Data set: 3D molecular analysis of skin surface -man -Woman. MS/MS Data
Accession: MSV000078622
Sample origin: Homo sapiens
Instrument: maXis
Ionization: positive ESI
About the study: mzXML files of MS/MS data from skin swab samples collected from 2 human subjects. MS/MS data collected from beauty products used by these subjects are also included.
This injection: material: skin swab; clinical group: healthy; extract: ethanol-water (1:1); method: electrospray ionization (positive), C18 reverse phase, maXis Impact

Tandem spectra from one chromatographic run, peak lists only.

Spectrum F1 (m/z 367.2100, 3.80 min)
Mz = [99.090,108.057,167.054,189.061,199.071,207.198,209.113,263.130,267.158,284.185,286.033,291.033,291.115,309.163,311.217,331.152,331.183,348.097,349.205,365.137,365.194,367.208]
rel = [0.14,0.14,0.14,0.17,0.14,0.18,0.14,0.15,0.23,0.13,0.13,0.15,0.14,0.25,0.17,0.16,0.17,0.13,0.18,0.63,0.31,1.00]

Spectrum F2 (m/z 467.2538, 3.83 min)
Mz = [183.066,185.099,189.090,209.010,209.084,213.156,219.918,223.127,249.147,259.065,261.093,263.330,289.087,296.097,323.059,323.227,355.182,366.033,393.722,453.187,465.236,465.275]
rel = [0.62,0.70,0.77,0.62,0.49,0.47,0.46,0.53,0.49,0.61,0.49,0.47,0.47,0.56,0.47,0.57,0.47,0.59,0.51,0.49,1.00,0.48]

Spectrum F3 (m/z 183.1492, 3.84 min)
Mz = [81.069,87.956,93.936,97.879,97.970,100.947,122.130,123.016,123.082,137.097,141.161,141.961,142.163,153.972,155.822,156.139,157.145,165.097,181.079,183.151]
rel = [0.23,0.13,0.18,0.21,0.16,0.13,0.23,0.16,0.16,0.18,0.15,0.15,0.10,0.12,0.18,1.00,0.23,0.14,0.17,0.76]

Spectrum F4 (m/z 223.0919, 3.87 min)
Mz = [110.071,113.137,117.066,119.086,137.058,137.097,143.887,160.082,169.103,182.929,183.101,184.104,189.055,205.121,209.004,216.093]
rel = [0.46,0.78,0.66,0.47,0.69,0.85,0.75,0.93,0.93,0.14,0.54,0.80,0.68,1.00,0.66,0.69]

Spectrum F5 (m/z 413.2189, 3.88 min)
Mz = [90.124,109.067,139.043,145.078,174.143,195.098,221.122,223.142,228.231,239.144,245.031,247.993,254.714,261.087,359.250,364.110,365.193,377.268,379.258,395.273,411.240,411.276]
rel = [0.82,0.86,0.89,0.68,0.72,0.82,0.61,0.74,0.72,0.77,0.75,0.61,0.74,0.86,0.95,1.00,0.61,0.65,0.74,0.63,0.84,0.61]

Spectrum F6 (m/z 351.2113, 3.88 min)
Mz = [132.988,144.939,153.052,168.860,193.993,211.058,221.069,235.092,238.098,252.897,257.111,278.071,291.067,291.183,293.135,293.187,299.109,349.104,349.164,349.198,349.307,351.212]
rel = [0.06,0.07,0.06,0.06,0.05,0.06,0.08,0.08,0.06,0.05,0.06,0.07,0.05,0.05,0.09,0.06,0.06,0.08,0.14,0.09,0.06,1.00]

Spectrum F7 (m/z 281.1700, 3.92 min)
Mz = [103.040,107.052,123.047,125.098,126.157,135.094,163.892,183.069,187.114,189.096,201.118,211.074,229.155,233.076,247.166,263.130,263.156,265.139,279.095,279.116,279.137,279.169]
rel = [0.76,0.42,0.68,0.51,1.00,0.61,0.48,0.65,0.42,0.52,0.70,0.59,0.56,0.45,0.44,0.46,0.61,0.99,0.61,0.55,0.45,0.51]

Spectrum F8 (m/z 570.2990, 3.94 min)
Mz = [119.055,124.997,137.055,148.068,151.037,166.132,184.075,205.046,219.069,303.163,331.151,337.110,337.179,360.140,375.106,389.174,431.935,504.594,515.295,567.204,567.276,570.304]
rel = [0.40,0.34,0.30,0.29,0.33,0.31,0.84,0.27,0.31,0.29,0.33,0.28,0.35,0.30,0.35,0.29,0.35,0.28,0.44,0.32,0.40,1.00]

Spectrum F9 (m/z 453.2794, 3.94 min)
Mz = [127.044,146.069,147.115,194.101,198.169,203.150,211.101,251.134,301.098,305.159,311.193,339.191,385.172,393.193,435.233,435.284,450.209,451.168,451.232,451.265,451.316,453.283]
rel = [0.18,0.20,0.22,0.20,0.22,0.17,0.20,0.18,0.18,0.19,0.18,0.21,0.18,0.21,0.19,0.17,0.18,0.26,0.63,0.41,0.17,1.00]

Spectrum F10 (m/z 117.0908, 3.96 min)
Mz = [115.035,117.091]
rel = [0.19,1.00]

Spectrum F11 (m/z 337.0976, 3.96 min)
Mz = [95.016,101.941,138.106,145.102,155.150,161.073,179.107,207.132,211.147,219.105,219.202,224.112,228.083,261.795,262.152,269.032,278.144,289.131,317.165,319.161,335.148,335.184]
rel = [0.44,0.42,0.64,0.45,0.52,0.44,0.49,0.55,0.44,0.48,0.47,0.66,0.60,0.62,0.60,0.53,0.48,0.88,0.48,0.44,0.97,1.00]

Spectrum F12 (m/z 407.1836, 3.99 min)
Mz = [139.036,158.858,185.126,186.000,187.872,195.085,202.102,210.088,211.104,221.075,221.094,235.126,241.149,278.835,309.164,312.104,313.085,315.195,382.272,388.437,389.214,405.275]
rel = [0.75,0.91,0.71,0.84,0.96,0.95,0.70,1.00,0.82,0.80,0.71,0.91,0.88,0.73,0.73,0.89,0.71,0.88,0.82,0.88,0.75,1.00]

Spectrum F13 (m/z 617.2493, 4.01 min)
Mz = [210.068,213.113,231.075,233.051,245.165,259.088,297.099,298.070,301.140,305.132,331.199,343.190,359.171,407.161,413.920,418.142,449.252,454.804,532.562,557.273,563.134,599.348]
rel = [0.70,0.68,0.67,0.90,0.84,0.65,0.74,0.70,0.82,0.93,0.67,0.74,0.68,0.82,0.84,0.74,0.72,0.65,1.00,0.84,0.74,0.84]

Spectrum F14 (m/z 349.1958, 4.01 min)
Mz = [133.086,133.997,137.065,173.136,184.078,237.148,238.129,241.158,242.046,249.107,251.118,256.248,271.172,294.221,296.180,309.105,329.130,331.195,347.083,347.154,347.272,349.200]
rel = [0.31,0.21,0.22,0.24,0.27,0.26,0.34,0.21,0.30,0.21,0.25,0.34,0.22,0.29,0.22,0.21,0.27,0.37,0.25,0.34,0.21,1.00]

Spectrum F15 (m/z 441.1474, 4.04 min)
Mz = [197.122,207.107,216.983,223.101,231.178,252.062,256.047,293.136,313.670,341.257,349.211,351.969,352.174,353.105,365.216,422.238,423.228,427.176,438.264,439.186,439.258,441.154]
rel = [0.39,0.38,0.35,0.35,0.46,0.36,0.47,0.42,0.57,0.59,0.37,0.38,0.42,0.41,0.71,0.38,0.67,0.40,0.36,0.68,0.69,1.00]

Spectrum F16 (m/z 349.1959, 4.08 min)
Mz = [106.021,108.053,115.054,124.995,171.031,184.215,191.105,209.076,235.083,246.144,262.101,275.175,277.206,284.158,293.166,293.947,313.184,319.136,330.196,347.153,347.177,347.209]
rel = [0.70,0.57,0.67,0.62,0.57,0.53,0.52,0.68,0.62,0.77,0.75,0.47,0.70,0.50,0.62,0.68,0.53,1.00,0.70,0.92,0.55,0.77]

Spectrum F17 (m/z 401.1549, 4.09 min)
Mz = [111.082,137.062,174.061,193.157,202.070,208.978,215.082,218.096,225.091,250.252,261.151,264.077,279.105,282.102,283.179,321.077,348.255,365.216,369.978,399.192,399.311,401.155]
rel = [0.50,0.35,0.34,0.41,0.42,0.40,0.42,0.38,0.40,0.48,0.35,0.47,0.47,0.50,0.35,0.43,0.48,0.39,0.45,1.00,0.51,0.36]

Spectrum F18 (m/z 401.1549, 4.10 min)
Mz = [123.047,141.088,179.089,201.000,201.048,230.105,239.067,247.072,247.110,250.088,251.093,267.172,271.086,308.104,315.082,319.108,333.125,334.143,339.127,349.196,381.199,383.146]
rel = [0.84,0.43,0.47,0.43,0.50,0.67,0.46,1.00,0.50,0.47,0.61,0.44,0.42,0.60,0.45,0.53,0.52,0.43,0.43,0.44,0.43,0.45]

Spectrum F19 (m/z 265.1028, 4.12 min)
Mz = [83.052,104.056,146.024,147.045,161.132,164.068,165.053,173.060,175.061,177.213,190.062,203.073,205.088,213.124,215.105,217.089,218.090,223.096,231.142,238.141,263.092,263.129]
rel = [0.30,0.33,0.30,0.27,0.25,0.27,0.25,1.00,0.33,0.25,0.36,0.28,0.81,0.56,0.33,0.49,0.27,0.27,0.25,0.28,0.29,0.26]

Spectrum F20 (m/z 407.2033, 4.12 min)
Mz = [119.090,173.133,190.088,205.044,205.109,266.131,289.179,295.146,303.087,313.117,329.205,342.029,372.129,386.251,387.179,389.202,405.107,405.135,405.179,405.192,405.226,407.201]
rel = [0.22,0.15,0.15,0.12,0.16,0.13,0.15,0.15,0.12,0.13,0.16,0.12,0.17,0.13,0.12,0.16,0.16,0.16,0.17,0.28,0.29,1.00]

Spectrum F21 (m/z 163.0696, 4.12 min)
Mz = [117.066,131.053,147.091,149.065,163.072]
rel = [0.77,0.72,0.82,0.91,1.00]

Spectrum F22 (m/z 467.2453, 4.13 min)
Mz = [122.113,133.098,158.102,163.070,177.054,179.073,205.101,219.017,229.152,242.120,249.097,259.757,261.094,268.116,295.170,303.052,349.192,365.174,433.816,464.842,465.240,467.251]
rel = [0.17,0.22,0.17,0.20,0.21,0.17,0.21,0.23,0.20,0.22,0.17,0.22,0.17,0.27,0.25,0.23,0.20,0.17,0.18,0.34,1.00,0.64]

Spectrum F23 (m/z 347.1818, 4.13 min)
Mz = [131.051,154.014,159.104,164.083,166.992,167.028,171.102,191.105,200.881,213.040,235.095,247.050,277.209,305.154,310.064,315.120,327.107,338.328,345.094,345.127,345.160,347.185]
rel = [0.47,0.36,0.44,0.47,0.53,0.50,0.46,0.37,0.42,0.38,0.37,0.69,0.60,0.59,0.51,0.53,0.46,0.56,0.41,0.49,0.49,1.00]

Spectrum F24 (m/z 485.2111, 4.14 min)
Mz = [111.055,130.073,163.113,195.104,257.044,306.809,317.088,367.135,373.158,381.128,390.046,415.207,438.204,440.248,441.163,442.154,465.167,465.257,477.656,481.277,482.177,483.258]
rel = [0.51,0.57,0.60,0.54,0.53,0.54,0.60,0.49,0.51,0.55,0.52,0.49,0.63,0.59,1.00,0.78,0.54,0.52,0.51,0.54,0.49,0.69]

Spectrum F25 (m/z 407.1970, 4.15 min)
Mz = [109.102,123.087,196.175,199.130,209.142,214.122,229.143,233.076,235.131,251.130,266.144,275.918,283.088,293.142,295.170,315.198,351.781,362.080,390.208,391.136,405.195,405.251]
rel = [0.59,0.78,0.67,0.57,0.91,0.57,0.94,1.00,0.72,0.83,0.68,0.65,0.61,0.87,0.80,0.67,0.65,0.98,0.61,0.83,0.65,0.61]

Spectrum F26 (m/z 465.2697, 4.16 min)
Mz = [139.041,148.078,159.079,187.108,189.131,199.102,214.970,215.128,217.150,230.159,251.099,251.124,283.179,291.067,299.132,306.172,308.167,347.179,395.185,406.670,463.228,463.270]
rel = [0.47,0.48,0.47,0.49,0.63,0.51,0.81,0.48,0.55,0.53,0.57,0.54,0.53,0.63,0.47,0.51,0.54,0.63,0.58,0.60,1.00,0.87]

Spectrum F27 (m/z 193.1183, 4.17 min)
Mz = [105.957,118.997,135.054,136.037,149.975,152.951,157.072,158.833,174.974,175.129,176.980,191.107]
rel = [0.70,1.00,0.87,0.87,0.72,0.85,1.00,0.32,0.79,0.81,0.60,0.68]

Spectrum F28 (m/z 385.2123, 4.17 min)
Mz = [120.091,143.066,163.075,168.857,191.066,240.083,250.957,251.206,292.114,301.171,305.090,308.716,318.195,320.115,337.114,349.166,352.125,365.189,368.234,369.236,382.688,383.176]
rel = [0.76,0.94,0.68,0.70,0.67,0.62,0.78,0.65,0.73,0.78,0.67,1.00,0.62,0.79,0.92,0.75,0.62,0.63,0.71,0.65,0.76,0.75]

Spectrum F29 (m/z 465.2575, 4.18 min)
Mz = [121.103,137.062,139.107,150.056,187.092,198.233,242.145,265.139,273.079,283.146,314.097,330.659,335.140,349.162,351.176,356.125,367.192,370.100,447.259,463.232,463.249,465.251]
rel = [0.95,0.89,0.66,0.68,0.76,0.89,0.71,0.77,0.66,0.66,0.76,0.79,0.73,0.68,0.71,0.74,0.85,0.66,0.81,0.90,1.00,0.94]

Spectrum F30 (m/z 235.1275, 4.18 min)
Mz = [126.068,135.047,139.069,147.084,173.133,189.044,189.068,192.055,193.118,208.096,230.915,233.080]
rel = [0.20,0.24,0.28,0.24,0.27,0.08,0.28,0.29,0.28,0.35,0.12,1.00]

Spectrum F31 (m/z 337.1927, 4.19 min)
Mz = [115.072,147.108,195.065,212.158,223.107,223.133,226.788,231.072,235.086,239.098,247.235,301.167,302.017,305.034,315.032,321.176,334.747,335.125,335.151,335.187,335.223]
rel = [0.80,1.00,0.84,0.12,0.90,0.53,0.10,0.71,0.63,0.76,0.43,0.61,0.82,0.73,0.63,0.78,0.86,0.59,0.96,0.80,0.96]

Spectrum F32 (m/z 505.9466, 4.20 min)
Mz = [131.048,135.075,221.140,232.141,253.065,254.139,256.987,280.173,281.127,308.978,316.149,345.139,348.066,353.153,411.731,412.236,443.973,473.174,489.284,491.316,500.156,503.250]
rel = [0.77,0.88,0.86,0.72,0.81,0.89,0.74,0.91,0.70,0.81,0.88,0.75,0.86,0.74,0.88,0.75,1.00,0.82,0.79,0.77,0.84,0.72]

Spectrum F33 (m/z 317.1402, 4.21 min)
Mz = [105.050,109.067,149.061,150.073,165.036,171.141,179.918,191.066,194.093,226.092,243.118,258.121,275.879,276.702,279.101,282.175,287.111,301.015,315.156]
rel = [0.27,0.25,1.00,0.36,0.47,0.40,0.31,0.25,0.28,0.39,0.37,0.24,0.27,0.20,0.34,0.31,0.31,0.20,0.29]

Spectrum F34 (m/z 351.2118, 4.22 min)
Mz = [146.968,153.987,192.102,197.052,205.166,215.140,217.130,229.095,234.086,237.129,239.144,254.828,259.748,289.210,291.968,295.122,305.378,308.370,335.144,336.106,349.200,351.216]
rel = [0.03,0.02,0.03,0.03,0.02,0.03,0.02,0.03,0.02,0.03,0.03,0.03,0.03,0.02,0.03,0.03,0.03,0.03,0.03,0.03,0.11,1.00]

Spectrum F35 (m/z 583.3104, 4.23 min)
Mz = [113.069,131.096,193.847,219.099,276.170,323.160,334.677,335.125,336.154,337.078,349.199,359.144,383.105,411.219,462.129,523.188,574.707,579.670,580.221,581.017,581.366,583.309]
rel = [0.30,0.33,0.36,0.38,0.35,0.30,0.38,0.32,0.28,0.32,0.34,0.51,0.33,0.32,0.30,0.30,0.38,0.32,0.34,0.36,1.00,0.89]

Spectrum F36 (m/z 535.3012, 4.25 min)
Mz = [151.079,175.114,225.115,238.062,309.192,335.184,337.122,366.213,422.095,449.257,461.266,468.652,489.263,489.320,493.171,506.251,517.332,519.276,526.207,527.198,533.280,535.302]
rel = [0.51,0.34,0.34,0.35,0.42,0.36,0.36,0.40,0.52,0.35,0.40,0.37,0.35,0.40,0.45,0.40,0.35,0.37,0.35,0.37,0.37,1.00]

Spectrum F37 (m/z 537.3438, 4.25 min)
Mz = [108.086,137.063,138.069,139.114,163.073,164.112,172.085,227.129,250.810,270.098,305.116,315.163,320.101,359.178,397.234,406.238,461.211,480.319,489.179,495.163,499.272,535.313]
rel = [0.39,0.39,0.41,0.34,0.40,0.42,0.41,0.34,0.35,0.58,0.33,0.39,0.43,0.44,0.39,0.43,0.34,0.34,0.39,0.33,0.37,1.00]

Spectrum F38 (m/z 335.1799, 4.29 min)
Mz = [94.043,137.062,167.075,180.867,187.032,201.135,233.794,259.167,271.194,272.119,281.330,287.175,303.191,305.225,318.173,319.225,322.351,329.173,333.132,333.178,333.202,335.181]
rel = [0.11,0.12,0.18,0.13,0.10,0.10,0.15,0.13,0.13,0.09,0.14,0.08,0.10,0.13,0.11,0.11,0.16,0.04,0.12,0.30,0.12,1.00]

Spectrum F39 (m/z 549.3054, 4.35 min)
Mz = [141.093,146.038,189.997,214.090,228.742,234.022,263.108,267.162,280.136,291.146,291.186,297.167,308.042,322.166,323.149,331.227,369.232,387.199,401.239,438.184,515.165,547.297]
rel = [0.51,0.43,0.45,0.44,0.49,0.44,0.47,0.52,0.43,0.51,0.44,0.45,0.46,0.46,0.44,0.44,0.48,0.48,0.52,0.52,0.54,1.00]

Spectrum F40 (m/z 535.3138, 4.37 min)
Mz = [119.051,143.110,205.121,211.084,245.133,251.165,265.191,293.132,309.139,309.182,337.195,347.146,359.208,393.253,419.192,444.238,479.773,486.098,495.720,506.296,519.340,533.288]
rel = [0.57,0.69,0.49,0.57,0.49,0.62,0.47,0.75,0.55,0.48,0.52,0.51,0.51,0.47,0.51,0.55,0.52,0.52,0.58,0.75,0.47,1.00]

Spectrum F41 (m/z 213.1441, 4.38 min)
Mz = [78.055,84.056,99.040,109.067,125.990,133.100,135.116,141.096,149.063,150.129,153.136,155.138,167.144,170.160,175.155,176.146,185.105,194.162,197.032,204.189,206.085,213.144]
rel = [0.23,0.18,0.19,0.17,0.16,0.48,0.18,0.22,0.19,0.20,0.22,0.20,0.20,0.24,0.19,0.20,0.19,0.33,0.19,0.20,0.23,1.00]

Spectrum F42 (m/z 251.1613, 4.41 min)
Mz = [115.961,141.869,145.096,164.106,169.046,185.980,191.129,193.129,194.132,200.250,203.068,219.055,233.154,233.191,235.138,249.103,249.141,251.162]
rel = [0.07,0.09,0.09,0.08,0.10,0.09,0.09,0.09,0.06,0.06,0.04,0.09,0.10,0.07,0.10,0.07,0.07,1.00]

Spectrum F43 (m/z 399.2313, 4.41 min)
Mz = [107.087,109.104,135.119,145.097,151.076,175.150,180.073,218.216,222.141,279.224,285.098,293.101,305.211,332.253,333.120,344.274,361.276,379.288,380.270,397.173,397.249,399.233]
rel = [0.42,0.35,0.52,0.31,0.30,0.37,0.43,0.25,0.36,0.26,0.34,0.33,0.30,0.25,0.30,0.33,0.31,0.40,0.25,0.42,0.44,1.00]

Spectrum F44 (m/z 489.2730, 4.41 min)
Mz = [151.079,193.127,202.934,237.073,251.170,252.103,261.108,262.112,263.125,281.180,303.139,307.154,372.255,374.748,396.694,420.443,431.150,447.166,473.329,474.234,479.873,487.164]
rel = [0.15,0.17,0.17,0.14,0.25,0.16,1.00,0.24,0.15,0.13,0.14,0.14,0.13,0.19,0.17,0.17,0.13,0.23,0.20,0.14,0.17,0.16]

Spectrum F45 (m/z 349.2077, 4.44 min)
Mz = [127.080,163.111,191.135,194.215,197.108,223.133,246.153,261.106,265.148,275.280,279.008,282.918,289.142,291.203,298.094,313.219,327.157,333.197,347.149,347.182,347.316,347.346]
rel = [0.45,0.68,0.53,0.53,0.71,0.30,0.62,0.56,0.33,0.65,0.55,0.48,0.44,0.55,0.77,0.65,0.62,0.70,0.68,1.00,0.38,0.61]

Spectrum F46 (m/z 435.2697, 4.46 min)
Mz = [125.091,151.072,160.988,163.073,164.078,189.164,263.091,264.177,272.100,358.092,361.096,364.151,389.827,395.209,398.210,399.128,419.265,419.294,430.213,433.190,433.246,435.267]
rel = [0.15,0.20,0.15,0.17,0.16,0.16,0.20,0.18,0.15,0.15,0.16,0.21,0.17,0.17,0.17,0.17,0.25,0.15,0.18,0.31,0.62,1.00]

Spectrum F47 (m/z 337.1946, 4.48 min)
Mz = [137.062,157.062,167.067,179.102,199.122,207.138,211.110,223.088,245.152,278.111,293.169,300.180,302.148,303.198,309.065,314.199,322.172,324.843,329.158,335.140,335.208,337.199]
rel = [0.13,0.14,0.21,0.15,0.14,0.16,0.15,0.14,0.17,0.16,0.16,0.16,0.11,0.18,0.19,0.14,0.17,0.16,0.17,0.11,0.14,1.00]

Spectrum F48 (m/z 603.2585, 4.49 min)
Mz = [138.038,157.891,161.091,203.102,257.044,261.107,269.885,283.987,286.181,290.046,337.154,347.182,363.175,364.170,365.137,365.184,365.230,366.137,393.091,399.899,569.298,600.311]
rel = [0.28,0.20,0.26,0.22,0.20,0.43,0.20,0.21,0.27,0.21,0.24,0.21,0.23,0.22,1.00,0.41,0.25,0.31,0.24,0.24,0.25,0.28]

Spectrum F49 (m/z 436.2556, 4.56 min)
Mz = [167.066,171.112,176.073,209.085,218.111,220.084,227.126,251.122,261.114,278.072,297.105,297.212,321.234,351.913,358.134,393.115,395.067,416.255,420.232,429.669,431.792,433.249]
rel = [0.88,0.80,1.00,0.74,0.70,0.65,0.73,0.89,0.74,0.70,0.67,0.67,0.91,0.74,0.67,0.91,0.77,0.71,0.71,0.91,0.71,1.00]

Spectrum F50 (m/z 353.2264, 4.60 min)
Mz = [111.080,137.130,154.831,158.074,178.134,195.101,239.129,244.828,279.165,284.101,297.160,315.153,317.163,333.165,349.952,350.320,351.073,351.176,351.183,351.213,351.297,353.231]
rel = [0.08,0.11,0.09,0.12,0.08,0.09,0.12,0.09,0.09,0.09,0.05,0.08,0.07,0.12,0.07,0.05,0.08,0.12,0.08,0.31,0.07,1.00]

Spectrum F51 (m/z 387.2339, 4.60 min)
Mz = [107.085,155.046,157.013,163.070,163.103,174.987,181.041,189.058,201.150,211.116,248.097,263.069,267.071,267.211,293.204,294.207,299.020,334.216,369.237,370.231,385.177,387.237]
rel = [0.42,0.51,0.44,0.46,0.42,0.49,0.61,0.53,0.44,0.46,0.49,0.43,0.45,0.54,0.44,0.46,0.70,0.66,0.54,0.46,0.52,1.00]

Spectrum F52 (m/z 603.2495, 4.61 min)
Mz = [95.100,196.112,197.077,211.148,221.109,223.062,261.109,262.110,311.953,312.297,315.206,319.119,326.899,349.163,363.214,364.216,365.137,365.222,366.132,417.186,417.263,443.202]
rel = [0.16,0.11,0.15,0.11,0.12,0.12,0.54,0.23,0.11,0.11,0.13,0.12,0.13,0.14,0.21,0.11,1.00,0.12,0.28,0.11,0.13,0.11]

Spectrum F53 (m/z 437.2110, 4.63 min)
Mz = [100.852,119.086,125.094,131.055,141.069,161.094,167.101,177.052,217.151,250.095,287.152,291.200,345.394,347.740,384.142,387.105,417.153,417.308,421.241,435.224,435.272,435.663]
rel = [0.09,0.16,0.20,0.12,0.11,0.13,0.12,0.13,0.17,0.10,0.12,0.14,0.09,0.12,0.13,0.13,0.11,0.12,0.11,0.31,1.00,0.14]

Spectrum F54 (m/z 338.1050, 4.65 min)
Mz = [114.094,137.065,186.926,200.106,219.096,220.992,228.833,251.165,279.154,283.223,295.194,299.195,303.188,303.302,311.053,312.244,313.184,321.127,321.205,326.269,336.077,338.100]
rel = [0.47,0.61,0.33,0.55,0.51,0.33,0.53,0.49,0.49,0.51,0.36,0.47,0.41,0.37,0.47,0.61,0.32,0.45,0.41,0.41,0.42,1.00]

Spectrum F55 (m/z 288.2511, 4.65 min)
Mz = [95.088,111.009,112.079,120.080,137.027,151.145,169.155,183.026,195.135,205.158,219.182,222.220,230.930,234.223,235.202,252.232,253.242,254.241,255.171,255.213,257.875,286.181]
rel = [0.44,0.28,0.37,0.32,0.38,0.37,0.30,0.28,0.27,0.36,0.28,0.40,0.38,0.34,0.29,1.00,0.98,0.24,0.32,0.28,0.24,0.29]

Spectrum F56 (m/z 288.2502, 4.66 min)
Mz = [123.047,127.087,140.045,143.104,177.094,185.072,187.089,222.220,223.224,223.251,241.182,245.074,247.103,252.091,252.231,253.225,257.086,264.112,268.155,268.184,270.244,286.211]
rel = [0.13,0.10,0.12,0.13,0.17,0.12,0.13,0.24,0.10,0.10,0.10,0.15,0.11,0.11,1.00,0.23,0.16,0.14,0.14,0.10,0.12,0.14]

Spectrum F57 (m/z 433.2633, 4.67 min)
Mz = [133.102,163.111,191.104,197.113,211.084,225.120,241.764,291.183,313.078,316.238,336.204,365.151,370.115,376.819,387.202,394.150,398.841,399.251,413.235,417.307,430.183,431.247]
rel = [0.33,0.33,0.40,0.34,0.36,0.42,0.38,0.33,0.35,0.37,0.43,0.45,0.31,0.36,0.45,0.44,0.45,0.40,0.41,0.55,0.35,1.00]

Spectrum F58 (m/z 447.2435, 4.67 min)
Mz = [109.069,123.040,155.068,166.052,182.084,205.129,230.884,241.145,247.135,259.094,291.094,295.183,302.138,335.213,340.121,363.225,399.259,400.106,405.207,429.253,444.237,445.222]
rel = [0.56,0.33,0.47,0.39,0.41,0.33,0.42,0.40,0.36,0.54,0.40,0.37,0.43,0.39,0.34,0.36,0.43,0.47,0.44,1.00,0.36,0.33]

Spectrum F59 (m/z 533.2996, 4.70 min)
Mz = [151.030,159.072,185.102,249.123,283.086,291.188,293.170,313.215,333.203,335.144,351.192,361.203,370.104,382.132,417.181,428.460,435.281,466.237,531.206,531.257,531.270,533.306]
rel = [0.47,0.38,0.48,0.47,0.40,0.41,0.48,0.50,0.61,0.38,0.52,0.39,0.38,0.41,0.40,0.53,0.40,0.46,0.52,0.47,0.60,1.00]

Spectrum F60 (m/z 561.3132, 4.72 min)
Mz = [107.083,121.103,241.124,241.167,263.130,265.249,275.129,297.160,306.092,312.142,316.850,373.166,421.273,425.162,427.126,445.190,459.250,507.187,543.350,545.286,559.312,561.306]
rel = [0.38,0.35,0.31,0.31,0.35,0.31,0.40,0.33,0.38,0.37,0.35,0.41,0.52,0.38,0.33,0.32,0.44,0.34,0.34,0.34,0.39,1.00]
